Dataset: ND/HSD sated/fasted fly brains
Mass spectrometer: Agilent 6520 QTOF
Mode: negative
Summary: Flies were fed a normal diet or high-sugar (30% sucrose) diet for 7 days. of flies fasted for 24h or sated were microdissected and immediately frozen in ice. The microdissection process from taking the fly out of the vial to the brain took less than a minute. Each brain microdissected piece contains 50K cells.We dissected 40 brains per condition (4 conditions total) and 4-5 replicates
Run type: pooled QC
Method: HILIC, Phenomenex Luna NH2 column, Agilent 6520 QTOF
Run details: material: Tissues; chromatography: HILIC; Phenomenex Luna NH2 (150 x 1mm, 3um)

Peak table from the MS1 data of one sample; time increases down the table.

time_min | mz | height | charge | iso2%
6.55 | 184.059 | 1.3e3 | - | -
6.55 | 476.299 | 1.1e3 | - | -
6.55 | 115.076 | 8.4e2 | - | -
6.55 | 128.003 | 7.5e2 | - | -
6.55 | 284.016 | 7.3e2 | - | -
6.55 | 933.510 | 7.3e2 | - | -
6.56 | 531.438 | 2.7e3 | 1 | -
6.56 | 733.235 | 1.9e3 | 1 | -
6.56 | 613.441 | 1.5e3 | - | -
6.56 | 717.520 | 1.5e3 | 1 | -
6.56 | 522.974 | 1.4e3 | - | -
6.56 | 701.212 | 1.2e3 | - | -
6.56 | 909.513 | 1.0e3 | - | -
6.56 | 695.443 | 1.0e3 | - | -
6.56 | 117.075 | 9.8e2 | - | -
6.56 | 594.062 | 9.1e2 | - | -
6.56 | 754.276 | 9.0e2 | - | -
6.56 | 640.296 | 8.8e2 | - | -
6.56 | 826.500 | 8.1e2 | - | -
6.58 | 827.505 | 2.8e3 | 1 | -
6.58 | 653.299 | 2.0e3 | 1 | -
6.58 | 455.267 | 1.7e3 | - | -
6.58 | 440.980 | 1.6e3 | - | -
6.58 | 748.255 | 1.6e3 | - | -
6.58 | 605.228 | 1.5e3 | - | -
6.58 | 829.518 | 1.4e3 | 1 | -
6.58 | 427.014 | 1.4e3 | - | -
6.58 | 348.065 | 1.2e3 | - | -
6.58 | 435.209 | 1.2e3 | - | -
6.58 | 558.299 | 1.1e3 | - | -
6.58 | 768.968 | 1.1e3 | - | -
6.58 | 687.223 | 9.0e2 | - | -
6.58 | 350.207 | 7.7e2 | - | -
6.58 | 483.081 | 7.4e2 | - | -
6.58 | 649.220 | 7.4e2 | - | -
6.58 | 749.242 | 7.0e2 | - | -
6.60 | 529.298 | 1.9e3 | - | -
6.60 | 486.279 | 1.2e3 | - | -
6.60 | 430.067 | 1.1e3 | - | -
6.60 | 801.486 | 1.1e3 | - | -
6.60 | 897.239 | 9.6e2 | - | -
6.60 | 587.343 | 9.2e2 | - | -
6.60 | 854.997 | 8.0e2 | - | -
6.60 | 280.160 | 8.0e2 | - | -
6.60 | 741.485 | 7.9e2 | - | -
6.60 | 836.287 | 7.4e2 | - | -
6.60 | 459.231 | 7.0e2 | - | -
6.60 | 465.294 | 6.9e2 | - | -
6.61 | 421.220 | 1.8e3 | - | -
6.61 | 1034.990 | 1.4e3 | - | -
6.61 | 691.977 | 1.4e3 | - | -
6.61 | 503.226 | 1.3e3 | - | -
6.61 | 825.492 | 1.3e3 | - | -
6.61 | 225.075 | 1.0e3 | - | -
6.61 | 506.251 | 8.4e2 | - | -
6.61 | 654.985 | 7.9e2 | - | -
6.61 | 769.224 | 7.6e2 | - | -
6.61 | 716.514 | 7.2e2 | - | -
6.63 | 429.156 | 2.2e3 | - | -
6.63 | 333.134 | 1.2e3 | - | -
6.63 | 477.058 | 1.2e3 | - | -
6.63 | 573.330 | 1.2e3 | - | -
6.63 | 403.209 | 1.2e3 | - | -
6.63 | 641.063 | 9.6e2 | - | -
6.63 | 672.962 | 7.3e2 | - | -
6.65 | 663.231 | 2.8e3 | 1 | -
6.65 | 321.205 | 2.4e3 | - | -
6.65 | 380.037 | 1.8e3 | - | -
6.65 | 772.985 | 1.4e3 | - | -
6.65 | 471.039 | 1.3e3 | - | -
6.65 | 593.159 | 1.0e3 | - | -
6.65 | 649.216 | 9.9e2 | - | -
6.65 | 635.046 | 9.6e2 | - | -
6.65 | 533.111 | 8.0e2 | - | -
6.66 | 440.987 | 2.1e3 | - | -
6.66 | 745.235 | 1.8e3 | 1 | -
6.66 | 360.115 | 1.6e3 | - | -
6.66 | 690.092 | 1.5e3 | - | -
6.66 | 567.213 | 1.5e3 | - | -
6.66 | 280.980 | 1.4e3 | - | -
6.66 | 827.235 | 1.3e3 | - | -
6.66 | 424.247 | 1.2e3 | - | -
6.66 | 150.040 | 1.2e3 | - | -
6.66 | 404.208 | 9.0e2 | - | -
6.66 | 386.819 | 7.1e2 | - | -
6.68 | 319.076 | 2.3e3 | - | -
6.68 | 626.045 | 1.9e3 | - | -
6.68 | 462.039 | 1.8e3 | - | -
6.68 | 544.043 | 1.6e3 | - | -
6.68 | 708.047 | 1.2e3 | - | -
6.68 | 594.057 | 9.7e2 | - | -
6.68 | 194.988 | 8.9e2 | - | -
6.68 | 731.219 | 7.8e2 | - | -
6.68 | 909.236 | 7.1e2 | - | -
6.70 | 722.064 | 2.6e3 | - | -
6.70 | 571.195 | 2.6e3 | 1 | -
6.70 | 522.983 | 2.2e3 | - | -
6.70 | 374.129 | 1.7e3 | - | -
6.70 | 383.352 | 1.4e3 | - | -
6.70 | 758.064 | 7.0e2 | - | -
6.71 | 956.970 | 2.3e3 | - | -
6.71 | 653.198 | 1.8e3 | - | -
6.71 | 691.984 | 1.4e3 | - | -
6.71 | 251.201 | 9.1e2 | - | -
6.71 | 958.969 | 8.1e2 | - | -
6.71 | 1031.977 | 7.6e2 | - | -
6.71 | 560.064 | 7.0e2 | - | -
6.71 | 1042.043 | 7.0e2 | 1 | -
6.71 | 1062.017 | 7.0e2 | - | -
6.73 | 385.204 | 2.7e3 | - | -
6.73 | 526.086 | 2.6e3 | - | -
6.73 | 231.049 | 2.3e3 | - | -
6.73 | 467.206 | 1.4e3 | - | -
6.73 | 476.173 | 1.3e3 | - | -
6.73 | 549.210 | 1.1e3 | - | -
6.73 | 342.159 | 9.1e2 | - | -
6.75 | 183.012 | 2.1e3 | - | -
6.75 | 239.200 | 2.0e3 | - | -
6.75 | 305.191 | 2.0e3 | - | -
6.75 | 639.187 | 1.8e3 | - | -
6.75 | 232.046 | 1.4e3 | - | -
6.75 | 505.997 | 1.1e3 | 1 | -
6.75 | 558.174 | 1.0e3 | - | -
6.75 | 754.936 | 7.0e2 | - | -
6.76 | 557.180 | 2.8e3 | - | -
6.76 | 804.068 | 1.6e3 | - | -
6.76 | 768.967 | 1.5e3 | - | -
6.76 | 721.189 | 1.2e3 | - | -
6.76 | 582.228 | 8.9e2 | - | -
6.76 | 640.170 | 8.9e2 | - | -
6.76 | 739.004 | 8.7e2 | - | -
6.76 | 505.424 | 8.5e2 | - | -
6.76 | 314.168 | 7.6e2 | - | -
6.78 | 230.984 | 1.4e3 | - | -
6.78 | 171.136 | 1.2e3 | - | -
6.78 | 790.051 | 1.0e3 | - | -
6.78 | 605.987 | 8.2e2 | - | -
6.80 | 360.113 | 1.8e3 | - | -
6.80 | 365.267 | 1.6e3 | - | -
6.80 | 120.038 | 9.5e2 | - | -
6.80 | 584.254 | 9.5e2 | - | -
6.80 | 267.077 | 8.7e2 | - | -
6.80 | 451.111 | 8.2e2 | - | -
6.80 | 808.252 | 7.3e2 | - | -
6.81 | 280.077 | 2.8e3 | - | -
6.81 | 287.103 | 2.0e3 | - | -
6.81 | 461.162 | 1.8e3 | - | -
6.81 | 239.202 | 1.5e3 | - | -
6.81 | 790.947 | 1.1e3 | - | -
6.81 | 707.167 | 9.3e2 | - | -
6.81 | 585.406 | 7.3e2 | - | -
6.83 | 521.178 | 1.7e3 | - | -
6.83 | 543.162 | 1.5e3 | - | -
6.83 | 673.182 | 1.4e3 | - | -
6.83 | 772.094 | 1.2e3 | - | -
6.83 | 603.179 | 1.2e3 | - | -
6.83 | 291.093 | 1.1e3 | - | -
6.83 | 448.266 | 1.1e3 | - | -
6.83 | 559.062 | 1.0e3 | - | -
6.83 | 512.068 | 1.0e3 | - | -
6.83 | 551.239 | 9.1e2 | - | -
6.83 | 298.034 | 8.5e2 | - | -
6.83 | 478.052 | 7.1e2 | - | -
6.85 | 439.173 | 2.3e3 | - | -
6.85 | 217.005 | 1.7e3 | - | -
6.85 | 961.050 | 9.5e2 | - | -
6.85 | 685.184 | 9.1e2 | - | -
6.85 | 773.158 | 7.5e2 | - | -
6.86 | 398.234 | 2.4e3 | - | -
6.86 | 562.240 | 1.5e3 | - | -
6.86 | 644.243 | 1.4e3 | - | -
6.86 | 983.995 | 1.3e3 | - | -
6.86 | 676.069 | 1.0e3 | - | -
6.88 | 445.085 | 7.9e2 | - | -
6.88 | 694.013 | 7.1e2 | - | -
6.90 | 225.186 | 1.5e3 | - | -
6.90 | 177.040 | 1.0e3 | - | -
6.90 | 542.201 | 9.3e2 | - | -
6.90 | 726.248 | 9.2e2 | - | -
6.90 | 837.193 | 7.2e2 | - | -
6.91 | 296.190 | 1.6e3 | - | -
6.91 | 802.226 | 1.6e3 | 1 | -
6.91 | 293.178 | 1.5e3 | - | -
6.91 | 366.263 | 1.5e3 | - | -
6.91 | 480.238 | 1.4e3 | - | -
6.91 | 594.067 | 9.4e2 | - | -
6.91 | 530.268 | 9.1e2 | - | -
6.91 | 560.398 | 8.9e2 | - | -
6.91 | 399.240 | 7.6e2 | - | -
6.93 | 641.399 | 1.8e3 | - | -
6.93 | 723.406 | 1.3e3 | 1 | -
6.93 | 228.341 | 1.1e3 | - | -
6.93 | 292.009 | 1.1e3 | - | -
6.93 | 212.084 | 1.0e3 | - | -
6.93 | 209.070 | 9.8e2 | - | -
6.93 | 788.210 | 7.7e2 | - | -
6.95 | 608.089 | 2.1e3 | - | -
6.95 | 509.011 | 1.5e3 | - | -
6.95 | 872.947 | 1.2e3 | - | -
6.95 | 612.270 | 8.9e2 | - | -
